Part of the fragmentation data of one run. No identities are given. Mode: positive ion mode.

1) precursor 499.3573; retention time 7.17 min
strong (>30%): 499.359
medium (5-30%): 118.053 121.012 129.072 161.094 163.110 189.114 191.113 191.187 218.115 257.151 265.163 335.264 345.214 372.168 465.337 496.390 497.358

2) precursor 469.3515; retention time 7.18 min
strong (>30%): 97.063 99.048 105.090 107.083 135.077 139.046 173.049 175.080 205.120 214.142 237.203 240.984 281.249 403.366 430.299 466.827 467.309 467.325

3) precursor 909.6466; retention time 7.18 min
strong (>30%): 909.647
medium (5-30%): 907.583
weak (<5%): 301.213 335.176 423.320 456.247 465.341 505.353 509.349 510.351 563.364 567.381 631.426 905.542 905.598 906.516 906.573 906.758

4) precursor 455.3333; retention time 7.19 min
strong (>30%): 455.335
medium (5-30%): 107.087 115.062 119.088 123.048 153.126 171.111 179.102 181.125 203.132 205.122 217.182 239.229 277.172 313.281 327.153 331.136 453.320

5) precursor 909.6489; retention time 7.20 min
strong (>30%): 909.650
weak (<5%): 320.149 355.191 376.882 387.244 451.309 457.246 481.354 484.347 495.376 614.413 699.480 905.620 906.575 906.619 907.507 907.576 907.645

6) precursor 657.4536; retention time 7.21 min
strong (>30%): 657.455
medium (5-30%): 82.866 119.081 133.129 141.120 146.102 181.230 209.126 277.165 301.825 307.189 317.180 336.186 361.199 361.232 589.358 654.428 655.438

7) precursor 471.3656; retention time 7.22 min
strong (>30%): 471.366
medium (5-30%): 397.287
weak (<5%): 121.104 123.042 129.067 142.128 145.100 161.127 189.145 228.981 247.126 312.904 338.790 349.279 432.224 450.230 453.337 465.107

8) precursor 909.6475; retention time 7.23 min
strong (>30%): 909.649
weak (<5%): 125.096 216.129 219.106 321.228 385.200 388.227 395.276 440.265 492.331 497.827 507.369 508.362 511.289 511.355 571.389 687.436 907.591

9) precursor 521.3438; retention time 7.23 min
strong (>30%): 209.079 211.094 313.273 521.342
medium (5-30%): 86.887 123.118 137.951 166.061 210.085 245.141 249.121 258.265 267.121 314.271 333.279 386.755 464.678 519.370

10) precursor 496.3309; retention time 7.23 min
strong (>30%): 493.357 496.334
medium (5-30%): 64.986 107.067 121.108 123.078 171.105 227.132 229.198 243.115 313.275 377.262 456.318 463.320 477.453 481.349 493.399 494.341

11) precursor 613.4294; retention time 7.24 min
strong (>30%): 317.175 545.340 613.424
medium (5-30%): 161.093 173.165 175.146 191.179 209.121 260.122 305.790 319.188 320.028 327.235 331.185 341.210 381.167 580.370 611.413

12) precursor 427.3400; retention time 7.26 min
strong (>30%): 427.339
medium (5-30%): 56.031 105.071 106.071 109.101 110.136 120.058 124.041 159.119 160.114 161.132 177.170 224.067 253.187 253.225 255.216 313.298 352.225

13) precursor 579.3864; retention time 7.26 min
strong (>30%): 579.388
medium (5-30%): 172.107 267.122 268.129 323.145 576.385 577.388
weak (<5%): 199.152 213.128 237.043 247.176 253.082 309.207 321.157 390.200 451.954 533.407 561.489

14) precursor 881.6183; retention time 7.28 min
strong (>30%): 881.616
medium (5-30%): 149.098 321.207 455.285 523.363 524.383 545.338 878.555 878.616 879.587
weak (<5%): 159.119 211.090 547.352 566.376 567.345 731.446 877.519 879.515

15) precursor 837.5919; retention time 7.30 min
strong (>30%): 837.591
medium (5-30%): 523.363
weak (<5%): 151.123 178.098 196.055 253.153 276.200 278.087 365.146 367.167 427.105 492.333 521.333 545.342 557.379 834.517 835.547 835.560

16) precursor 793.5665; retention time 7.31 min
strong (>30%): 793.564
weak (<5%): 107.083 165.089 195.192 223.169 243.135 245.136 335.141 374.250 379.221 423.263 437.319 469.272 544.784 737.425 789.553 790.538 791.543

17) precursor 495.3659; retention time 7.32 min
strong (>30%): 313.262 381.276 495.360
medium (5-30%): 75.880 142.081 161.140 165.087 181.192 187.028 221.103 254.955 371.251 379.264 380.256 423.279 424.292 479.340 493.354

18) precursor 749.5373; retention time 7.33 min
strong (>30%): 749.539
weak (<5%): 105.070 203.059 207.070 303.122 381.466 387.213 463.243 483.402 505.337 507.322 511.339 590.861 636.428 729.602 745.474 746.477 747.494

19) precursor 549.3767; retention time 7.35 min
strong (>30%): 549.375
medium (5-30%): 105.070 169.107 209.078 237.105 239.121 288.185 313.904 329.204 339.293 347.235 369.300 476.402 547.363
weak (<5%): 119.093 158.997 324.176 366.276

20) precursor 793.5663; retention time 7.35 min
strong (>30%): 793.565
medium (5-30%): 142.085 155.087 183.122 209.124 303.212 317.185 325.197 435.229 449.326 450.323 501.321 507.296 527.340 579.418 653.330 790.531 791.508

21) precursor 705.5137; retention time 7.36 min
strong (>30%): 705.513
weak (<5%): 197.089 207.786 213.114 235.778 243.181 246.898 347.265 361.241 375.220 403.247 491.335 621.567 623.666 627.924 702.460 703.441 703.475

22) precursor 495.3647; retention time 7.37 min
strong (>30%): 495.358
medium (5-30%): 99.048 107.090 151.116 179.100 226.287 235.134 296.816 357.211 379.259 381.272 382.274 399.263 439.320 440.320 440.378 484.321 493.340

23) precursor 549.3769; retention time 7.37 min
strong (>30%): 549.379
medium (5-30%): 211.093 249.106 547.359 547.416
weak (<5%): 109.107 125.024 208.796 230.133 236.205 277.153 290.217 307.177 323.896 354.790 384.050 415.315 422.290

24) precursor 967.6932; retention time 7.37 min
strong (>30%): 967.691
medium (5-30%): 965.638
weak (<5%): 127.076 283.087 305.137 449.338 450.334 485.272 494.351 495.366 497.363 523.356 538.377 547.349 605.319 825.548 936.006 963.638

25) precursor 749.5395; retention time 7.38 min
strong (>30%): 749.539
medium (5-30%): 131.090 161.100 195.790 223.090 318.245 373.239 404.294 406.355 415.113 421.269 504.369 533.445 593.377 724.803 745.485 746.516 747.478

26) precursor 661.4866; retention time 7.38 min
strong (>30%): 661.488
weak (<5%): 125.057 218.130 246.177 275.166 295.208 305.168 331.160 365.147 389.160 403.192 587.930 618.452 637.366 658.182 658.432 659.447 659.505

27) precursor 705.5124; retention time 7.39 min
strong (>30%): 705.511
weak (<5%): 125.099 150.137 154.088 171.105 179.105 207.145 255.244 283.013 335.140 381.228 455.376 483.345 494.938 599.155 696.092 702.461 703.481

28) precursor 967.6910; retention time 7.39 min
strong (>30%): 967.691
medium (5-30%): 450.333
weak (<5%): 187.150 191.179 395.338 439.331 449.325 451.345 452.816 455.348 491.341 493.337 499.376 569.338 640.518 805.525 872.316 965.644

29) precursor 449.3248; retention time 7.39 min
strong (>30%): 449.323
medium (5-30%): 98.025 119.088 122.863 133.099 133.131 144.059 148.078 193.123 239.120 267.167 270.250 297.090 418.286
weak (<5%): 92.063 187.145 193.078 315.229

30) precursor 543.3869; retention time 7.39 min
strong (>30%): 543.390
medium (5-30%): 91.058 95.096 116.990 119.975 137.132 161.145 207.098 213.160 230.081 239.084 256.246 275.109 283.153 472.041 485.367 541.362 541.410

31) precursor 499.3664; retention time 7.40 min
strong (>30%): 499.369
medium (5-30%): 159.142 198.014 208.101 275.160 339.284 381.278 441.360 495.826 496.348 496.846 497.351
weak (<5%): 156.051 170.117 213.111 231.773 267.290 361.659

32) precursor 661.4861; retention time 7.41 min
strong (>30%): 661.486
weak (<5%): 91.053 137.058 153.094 183.060 206.129 209.072 232.109 253.177 341.261 408.233 431.290 462.545 503.375 505.344 523.338 627.390 659.449

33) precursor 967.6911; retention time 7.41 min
strong (>30%): 967.690
weak (<5%): 153.117 159.144 159.189 180.179 192.117 233.171 371.155 401.261 450.326 451.331 463.328 493.358 529.278 681.459 895.580 963.625 965.634

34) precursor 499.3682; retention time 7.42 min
strong (>30%): 497.356 499.368
medium (5-30%): 109.101 123.040 185.131 193.119 207.135 208.101 221.127 233.074 235.134 265.262 310.814 381.288 460.845 495.868 496.342 496.847

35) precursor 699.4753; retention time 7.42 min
strong (>30%): 699.475
medium (5-30%): 401.233 402.231 679.482 695.476 696.491 697.466
weak (<5%): 148.116 165.089 223.133 277.238 287.149 317.160 403.222 541.799 645.434 654.432 696.441

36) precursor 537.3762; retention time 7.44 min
strong (>30%): 537.375
medium (5-30%): 131.083 207.061 225.188 249.140 267.163 282.083 282.143 317.174 347.001 362.184 401.269 510.143 534.372 535.350 535.363 535.394 535.471

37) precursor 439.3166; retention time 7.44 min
strong (>30%): 439.316
medium (5-30%): 71.030 95.092 105.071 109.105 133.099 151.115 151.145 153.131 156.969 163.107 186.132 203.142 218.103 229.141 259.887 285.809 437.366

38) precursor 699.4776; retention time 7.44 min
strong (>30%): 699.477
medium (5-30%): 401.226 446.246 697.480
weak (<5%): 159.082 209.092 225.170 313.281 361.187 402.225 403.241 442.358 447.180 468.371 557.385 611.429 663.436 696.492

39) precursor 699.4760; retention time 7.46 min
strong (>30%): 699.476
medium (5-30%): 227.127 401.219 696.475 697.480
weak (<5%): 313.280 381.225 403.238 405.265 409.202 417.274 446.281 483.375 513.385 587.395 683.492 695.458 696.433

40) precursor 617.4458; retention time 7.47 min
strong (>30%): 97.964 203.013 212.157 317.172 319.196 347.215 361.193 449.340 615.423
medium (5-30%): 93.067 107.087 175.149 232.100 305.128 437.324 453.371 519.396 543.114

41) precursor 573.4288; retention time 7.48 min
strong (>30%): 573.434
medium (5-30%): 571.405
weak (<5%): 121.099 142.941 147.118 163.075 168.115 181.047 189.122 190.001 315.141 327.221 334.171 361.267 365.263 453.356 454.379 469.345

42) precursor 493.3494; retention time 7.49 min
strong (>30%): 453.333 493.344
medium (5-30%): 147.113 149.125 169.109 175.106 185.010 191.110 213.116 259.077 266.179 313.275 339.302 347.293 431.306 454.340 490.391 491.352

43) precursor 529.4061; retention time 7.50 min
strong (>30%): 529.406
medium (5-30%): 527.393
weak (<5%): 117.072 119.088 135.093 150.088 165.099 170.124 173.136 197.142 253.144 253.183 277.135 293.209 301.179 405.137 422.788 510.374

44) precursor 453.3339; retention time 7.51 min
strong (>30%): 453.330
medium (5-30%): 97.098 107.085 109.101 119.086 125.061 131.087 151.110 155.124 176.155 184.889 187.140 245.107 256.214 259.182 299.270 341.210 451.339

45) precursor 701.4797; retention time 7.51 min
strong (>30%): 699.473 699.974 701.486
medium (5-30%): 165.091 191.039 191.116 195.075 221.159 226.961 261.107 349.184 401.230 403.240 474.290 698.447 698.525 698.534 699.658

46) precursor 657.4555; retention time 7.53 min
strong (>30%): 657.454
medium (5-30%): 109.105 113.056 121.101 159.109 171.097 213.114 227.127 305.155 383.208 386.237 401.215 469.351 541.407 639.441 653.466 654.481 655.499

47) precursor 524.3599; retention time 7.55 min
strong (>30%): 524.361
weak (<5%): 105.041 133.101 151.077 175.148 179.060 197.114 270.183 297.299 449.479 475.187 483.351 484.341 488.363 499.887 510.417 522.336 522.380

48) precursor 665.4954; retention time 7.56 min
strong (>30%): 662.360 665.497
medium (5-30%): 337.090 353.228 409.257 410.261 542.405 662.446 662.948 663.355 663.464 663.493
weak (<5%): 249.156 351.213 354.211 354.242 548.377 661.354

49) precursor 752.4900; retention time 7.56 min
strong (>30%): 749.407 752.490
medium (5-30%): 353.296 747.494 748.556 749.543 750.409 750.498
weak (<5%): 166.100 308.127 325.214 354.314 493.229 505.340 592.393 711.450 748.512 749.009

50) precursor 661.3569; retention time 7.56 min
strong (>30%): 661.356
medium (5-30%): 142.939 195.065 265.106 409.254 541.409 581.397 659.442 659.467
weak (<5%): 227.125 283.106 353.223 361.236 401.248 405.223 542.417 657.455 658.444

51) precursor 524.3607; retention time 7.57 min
strong (>30%): 524.360
weak (<5%): 109.103 125.096 142.939 163.112 164.118 191.102 209.117 253.139 481.344 483.335 487.349 503.486 509.364 511.253 521.377 522.391 522.658

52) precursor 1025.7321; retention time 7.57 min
strong (>30%): 1025.732
weak (<5%): 259.167 291.186 305.126 370.271 391.741 499.349 505.342 533.380 562.379 583.368 643.409 705.467 711.429 711.570 795.519 1021.630 1023.668

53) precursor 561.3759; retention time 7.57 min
strong (>30%): 561.377
medium (5-30%): 249.110 305.136 559.400
weak (<5%): 107.084 123.123 125.059 135.118 145.886 219.100 253.148 306.131 314.281 379.341 431.315 472.123 530.389 558.909

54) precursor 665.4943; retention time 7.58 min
strong (>30%): 665.492
medium (5-30%): 195.060 268.129 353.228 407.200 409.248 542.407 661.357 662.353 662.425 662.498 662.939 663.361 663.458
weak (<5%): 313.276 351.210 408.255 661.404

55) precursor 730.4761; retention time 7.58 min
strong (>30%): 728.498 730.474
medium (5-30%): 453.239 647.463 665.498 671.461 727.495 727.563
weak (<5%): 161.092 201.157 257.224 351.225 419.246 449.222 661.348 664.461 666.500 727.642

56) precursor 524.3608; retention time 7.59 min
strong (>30%): 524.361
weak (<5%): 142.937 158.157 165.135 167.113 177.138 199.994 252.886 253.136 279.261 383.323 437.199 450.327 485.359 520.040 521.363 521.411 522.399

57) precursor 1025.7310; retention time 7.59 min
strong (>30%): 1025.729
weak (<5%): 109.066 121.097 143.091 151.115 158.107 162.100 215.174 282.695 317.177 506.355 627.430 699.280 728.506 776.248 801.352 1021.711 1023.706

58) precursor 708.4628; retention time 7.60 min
strong (>30%): 705.380 708.462
medium (5-30%): 705.461 706.386 706.456
weak (<5%): 166.125 305.141 317.156 329.283 365.136 367.145 377.264 423.349 523.347 571.332 585.443 698.481 704.496

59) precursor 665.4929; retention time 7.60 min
strong (>30%): 665.490
medium (5-30%): 82.113 101.017 123.078 187.142 191.110 202.984 283.150 304.109 351.213 353.227 407.241 409.253 477.357 662.461 663.367 663.463 663.580

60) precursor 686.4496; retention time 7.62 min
strong (>30%): 686.449
weak (<5%): 134.060 134.115 233.073 292.147 361.258 385.235 385.805 387.253 394.360 421.330 431.288 433.153 503.339 625.429 669.412 683.482 684.456

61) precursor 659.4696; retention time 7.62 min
strong (>30%): 659.469
medium (5-30%): 120.086 136.124 310.223 313.272 324.257 357.240 361.234 361.275 362.243 389.218 402.192 417.232 519.355 656.441 657.391 657.438 657.476

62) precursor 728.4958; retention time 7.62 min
strong (>30%): 728.495
medium (5-30%): 305.138 306.218 313.266 387.254 388.242 500.285 521.328 647.470 653.456 664.438 671.449 725.471 725.522 726.493
weak (<5%): 208.121 483.375 691.953

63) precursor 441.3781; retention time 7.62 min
strong (>30%): 149.098 441.374
medium (5-30%): 106.074 107.088 109.068 109.105 123.118 131.086 135.081 135.114 137.131 151.103 163.115 172.995 191.181 193.164 246.205 281.276

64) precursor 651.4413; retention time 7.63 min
strong (>30%): 649.432 651.447
medium (5-30%): 140.070 169.101 221.127 226.949 251.170 267.157 359.208 383.210 465.328 585.415 586.411 607.404 608.384 631.426 648.410 649.907

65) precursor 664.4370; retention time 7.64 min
strong (>30%): 664.436
medium (5-30%): 661.464
weak (<5%): 157.069 166.926 183.107 255.956 260.994 332.157 337.108 354.239 399.108 405.225 439.272 548.372 591.290 661.363 662.347 662.472

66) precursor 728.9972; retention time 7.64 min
strong (>30%): 728.999
medium (5-30%): 361.235 417.225 497.298 519.387 537.391 642.937 663.477 664.930 665.469 669.441 693.748 709.492 725.473 725.540 725.583 726.484 726.514

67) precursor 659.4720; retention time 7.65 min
strong (>30%): 659.467
medium (5-30%): 95.071 107.112 161.094 233.095 248.259 275.194 317.167 351.233 400.258 405.226 407.246 412.361 534.384 624.002 627.948 657.380 657.462

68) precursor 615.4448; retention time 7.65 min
strong (>30%): 615.445
medium (5-30%): 321.231 333.169 361.198 613.421 613.477
weak (<5%): 119.090 131.083 149.130 152.077 177.019 237.112 331.166 347.219 425.336 501.364 503.358 606.860

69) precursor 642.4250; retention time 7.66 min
strong (>30%): 642.423
medium (5-30%): 639.458
weak (<5%): 107.081 208.027 261.150 274.135 277.128 315.149 317.174 317.211 319.183 324.401 330.222 345.239 369.233 477.320 575.386 640.489

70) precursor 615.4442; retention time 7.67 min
strong (>30%): 329.243 615.440
medium (5-30%): 114.120 115.958 149.140 166.100 289.176 305.156 343.130 347.217 361.195 379.260 415.285 497.360 600.431 612.938 613.417 613.525

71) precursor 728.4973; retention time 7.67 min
strong (>30%): 728.496
medium (5-30%): 149.062 405.305 416.274 417.225 659.459 724.487 725.493 725.550 725.810 726.393 726.443 726.496 726.553
weak (<5%): 277.229 328.277 401.226 464.408

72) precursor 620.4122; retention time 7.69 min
strong (>30%): 620.412
medium (5-30%): 617.438 618.431
weak (<5%): 165.095 181.115 206.121 241.080 252.877 277.106 291.196 331.184 347.222 361.204 365.236 367.323 423.313 463.342 617.519

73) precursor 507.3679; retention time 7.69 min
strong (>30%): 507.369
medium (5-30%): 133.065 139.105 146.091 148.124 153.058 187.173 195.098 258.278 263.149 267.160 279.152 284.859 286.725 295.102 314.273 505.354 505.369

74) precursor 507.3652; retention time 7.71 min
strong (>30%): 507.363
medium (5-30%): 112.863 117.068 137.097 170.181 171.109 182.090 194.113 196.035 196.104 251.126 267.170 313.280 337.101 379.329 466.290 505.352 505.389

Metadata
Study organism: Homo sapiens
Instrument: maXis
Preparation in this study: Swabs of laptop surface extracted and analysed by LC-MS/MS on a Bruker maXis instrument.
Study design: Swab samples were collected from a laptop surface and analysed by LC-MS/MS to profile surface chemistry.
Setting: laptop surface
Material: laptop surface swab
Dataset: laptop v3
Tags: Laptop
Accession: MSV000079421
